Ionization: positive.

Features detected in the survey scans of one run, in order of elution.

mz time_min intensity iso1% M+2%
184.986 6.72 1.0e1 - -
186.959 6.74 4.9e1 - -
115.966 6.74 2.2e1 - -
171.991 6.74 1.4e1 - -
110.019 6.75 2.4e1 - -
114.971 6.76 1.4e1 - -
156.970 6.77 1.6e1 - -
112.959 6.77 1.5e1 - -
139.990 6.79 1.8e1 - -
182.982 6.79 1.3e1 - -
184.977 6.80 1.5e1 - -
143.962 6.82 1.0e1 - -
159.966 6.84 1.3e1 - -
241.886 6.85 1.4e1 - -
111.521 6.85 1.2e1 - -
100.508 6.91 2.1e1 - -
171.994 6.91 1.2e1 - -
141.961 6.92 5.0e1 - -
156.968 6.95 1.6e1 - -
599.305 6.98 3.3e1 - -
241.886 6.98 1.2e1 - -
557.168 6.99 1.3e1 - -
115.966 7.00 2.1e1 - -
497.142 7.03 2.6e1 - -
143.959 7.04 1.4e1 - -
139.988 7.05 1.6e1 - -
171.996 7.07 1.8e1 - -
714.068 7.07 1.7e1 - -
169.983 7.08 2.1e1 - -
430.006 7.08 1.5e1 - -
139.023 7.09 1.0e1 - -
145.932 7.09 1.2e1 - -
159.969 7.10 1.6e1 - -
156.972 7.10 1.0e1 - -
549.135 7.12 2.2e1 27 -
257.194 7.14 2.2e1 - -
383.149 7.15 5.0e1 - -
266.060 7.15 4.6e1 - -
385.154 7.15 3.3e1 - -
267.067 7.15 2.1e1 - -
360.277 7.15 3.5e1 - -
365.142 7.15 3.1e1 - -
385.149 7.15 2.9e1 - -
374.288 7.15 2.8e1 - -
171.994 7.15 1.8e1 - -
241.893 7.15 1.0e1 - -
712.382 7.16 1.6e1 - -
139.993 7.17 1.8e1 - -
139.989 7.22 1.8e1 - -
241.883 7.22 1.4e1 - -
497.142 7.23 2.2e1 - -
115.965 7.23 2.0e1 - -
114.971 7.24 1.3e1 - -
159.967 7.25 1.4e1 - -
117.936 7.26 1.4e1 - -
241.888 7.27 1.4e1 - -
112.016 7.28 3.9e1 - -
171.991 7.28 1.7e1 - -
186.961 7.30 5.1e1 - -
117.962 7.30 1.1e1 - -
143.967 7.30 1.0e1 - -
145.931 7.31 1.2e1 - -
184.992 7.33 1.3e1 - -
115.966 7.34 2.3e1 - -
102.094 7.36 1.0e1 - -
111.519 7.38 1.6e1 - -
156.970 7.42 1.0e1 - -
159.962 7.46 1.5e1 - -
158.000 7.47 1.3e1 - -
158.005 7.48 1.3e1 - -
145.934 7.48 1.6e1 - -
143.956 7.48 1.2e1 - -
126.958 7.48 1.0e1 - -
258.884 7.49 9.1e0 - -
165.130 7.50 2.9e1 - -
241.886 7.50 1.9e1 - -
139.986 7.51 1.6e1 - -
169.977 7.52 1.9e1 - -
147.120 7.53 2.0e1 - -
241.889 7.53 1.1e1 - -
186.959 7.53 4.2e1 - -
177.128 7.55 1.9e1 - -
716.410 7.55 1.6e1 - -
354.238 7.56 4.9e1 - -
149.134 7.56 3.2e1 - -
387.171 7.56 2.5e1 - -
389.160 7.56 1.1e1 - -
143.962 7.56 9.7e0 - -
150.134 7.56 9.1e0 - -
111.983 7.57 2.9e1 - -
159.118 7.57 2.1e1 - -
213.148 7.58 1.6e1 - -
259.208 7.58 9.1e0 - -
139.989 7.59 1.6e1 - -
159.965 7.59 1.5e1 - -
171.996 7.60 1.8e1 - -
114.970 7.60 1.1e1 - -
156.964 7.60 9.1e0 - -
186.962 7.61 4.0e1 - -
112.957 7.61 1.9e1 - -
169.979 7.61 1.6e1 - -
128.955 7.62 4.7e1 - -
385.169 7.63 3.4e1 - -
158.002 7.63 1.4e1 - -
177.128 7.64 1.6e1 - -
143.959 7.66 1.0e1 - -
601.325 7.67 3.7e1 - -
237.147 7.67 3.7e1 - -
268.082 7.67 2.6e1 - -
119.086 7.67 2.5e1 - -
600.318 7.67 2.2e1 - -
133.103 7.67 1.9e1 - -
480.230 7.67 1.9e1 - -
135.119 7.68 2.3e1 - -
137.134 7.68 2.1e1 - -
107.087 7.68 9.1e0 - -
109.097 7.68 9.1e0 - -
121.105 7.69 1.7e1 - -
309.108 7.70 1.1e1 - -
271.084 7.71 4.9e1 - -
236.074 7.72 1.3e1 - -
162.141 7.74 2.3e1 - -
270.094 7.74 1.4e1 - -
158.004 7.75 1.4e1 - -
121.100 7.75 1.2e1 - -
159.966 7.79 1.7e1 - -
241.886 7.79 1.4e1 - -
111.987 7.80 2.7e1 - -
112.516 7.80 1.0e1 - -
186.959 7.82 4.6e1 - -
182.978 7.83 1.6e1 - -
115.966 7.84 2.3e1 - -
171.995 7.84 1.7e1 - -
186.961 7.88 4.7e1 - -
111.984 7.88 2.3e1 - -
567.319 7.89 4.8e1 - -
607.311 7.89 3.5e1 - -
283.251 7.90 1.5e1 - -
158.005 7.90 1.3e1 - -
568.315 7.91 1.7e1 - -
531.297 7.91 2.6e1 33 -
608.312 7.91 1.4e1 - -
114.974 7.91 1.2e1 - -
547.275 7.92 1.1e1 - -
169.980 7.93 2.5e1 - -
111.519 7.94 1.2e1 - -
100.508 7.95 2.4e1 - -
639.255 7.95 2.0e1 - -
143.963 7.96 1.6e1 - -
639.242 7.99 2.5e1 - -
638.231 8.01 3.4e1 - -
145.933 8.01 1.2e1 - -
139.989 8.02 2.4e1 - -
111.520 8.02 1.2e1 - -
171.993 8.03 1.8e1 - -
156.971 8.05 1.4e1 - -
186.958 8.09 5.0e1 - -
241.884 8.10 1.4e1 - -
149.026 8.11 1.3e1 - -
117.936 8.11 1.1e1 - -
145.937 8.13 1.9e1 - -
111.520 8.15 1.5e1 - -
258.885 8.16 1.6e1 - -
303.886 8.16 1.1e1 - -
139.991 8.17 1.9e1 - -
100.507 8.17 1.4e1 - -
159.967 8.18 1.5e1 - -
145.930 8.18 1.0e1 - -
158.007 8.19 1.8e1 - -
112.961 8.21 1.6e1 - -
241.889 8.21 1.4e1 - -
154.990 8.22 2.4e1 - -
169.984 8.23 2.1e1 - -
145.946 8.23 1.0e1 - -
102.029 8.24 9.1e0 - -
241.885 8.25 2.0e1 - -
111.988 8.26 2.3e1 - -
158.002 8.28 1.4e1 - -
143.959 8.29 1.3e1 - -
145.930 8.30 1.3e1 - -
156.971 8.30 1.0e1 - -
113.014 8.34 9.4e0 - -
115.965 8.35 2.4e1 - -
117.937 8.35 1.1e1 - -
111.983 8.37 2.5e1 - -
158.006 8.39 1.5e1 - -
145.934 8.39 1.2e1 - -
130.007 8.41 1.1e1 - -
143.963 8.42 1.5e1 - -
114.971 8.43 1.3e1 - -
145.933 8.44 1.4e1 - -
111.519 8.46 1.4e1 - -
169.978 8.47 1.7e1 - -
182.992 8.47 1.3e1 - -
258.894 8.48 1.3e1 - -
143.960 8.49 1.2e1 - -
126.960 8.50 9.5e0 - -
171.991 8.51 1.5e1 - -
303.892 8.51 1.2e1 - -
110.018 8.52 3.0e1 - -
